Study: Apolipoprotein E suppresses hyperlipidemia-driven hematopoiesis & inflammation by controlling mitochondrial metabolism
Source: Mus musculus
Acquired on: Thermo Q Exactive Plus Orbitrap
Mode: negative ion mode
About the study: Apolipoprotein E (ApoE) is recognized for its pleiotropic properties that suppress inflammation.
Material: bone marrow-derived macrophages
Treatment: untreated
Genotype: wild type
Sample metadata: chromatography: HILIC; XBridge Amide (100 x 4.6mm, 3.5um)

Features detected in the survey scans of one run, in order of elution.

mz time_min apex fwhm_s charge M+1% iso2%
312.9924 12.04 6.6e4 29 - - -
146.9832 12.04 6.4e4 20 - - -
137.0280 12.04 5.5e4 32 - - -
217.0488 12.04 4.9e4 25 - - -
290.0805 12.04 4.2e4 20 - - -
141.0117 12.07 1.0e6 41 - - -
141.0127 12.07 8.3e5 34 - - -
275.0183 12.07 5.1e4 39 - - -
295.0260 12.10 3.7e5 36 - - -
363.0525 12.10 6.6e4 59 - - -
89.0218 12.10 6.3e4 37 - - -
96.0093 12.10 6.1e4 88 - - -
413.0540 12.10 5.0e4 13 - - -
293.0290 12.13 8.4e5 39 - - -
227.0597 12.13 8.6e4 17 - - -
370.8698 12.13 4.8e4 36 - - -
118.0512 12.16 5.9e5 55 - - -
397.0322 12.16 8.0e4 38 - - -
259.0412 12.16 7.5e4 34 - - -
274.1048 12.16 6.2e4 9 - - -
826.1139 12.16 5.0e4 12 - - -
331.0627 12.16 4.8e4 46 - - -
744.1097 12.19 2.7e5 10 1 31 -
540.0546 12.19 1.6e5 10 1 23 -
405.0329 12.19 1.6e5 12 - - -
186.0774 12.19 1.0e5 25 - - -
398.1054 12.19 1.0e5 37 - - -
427.0149 12.19 6.5e4 10 - - -
645.0829 12.19 5.8e4 7 - - -
278.0109 12.19 5.7e4 34 - - -
147.0124 12.19 4.7e4 27 - - -
242.0344 12.19 4.5e4 51 - - -
698.0831 12.19 4.4e4 7 - - -
176.0011 12.19 4.3e4 22 - - -
328.0629 12.19 4.0e4 26 - - -
371.1056 12.21 1.5e5 15 - - -
310.9026 12.21 1.1e5 34 - - -
373.1025 12.21 6.1e4 17 - - -
137.0246 12.21 5.6e4 61 - - -
442.1428 12.21 4.3e4 22 - - -
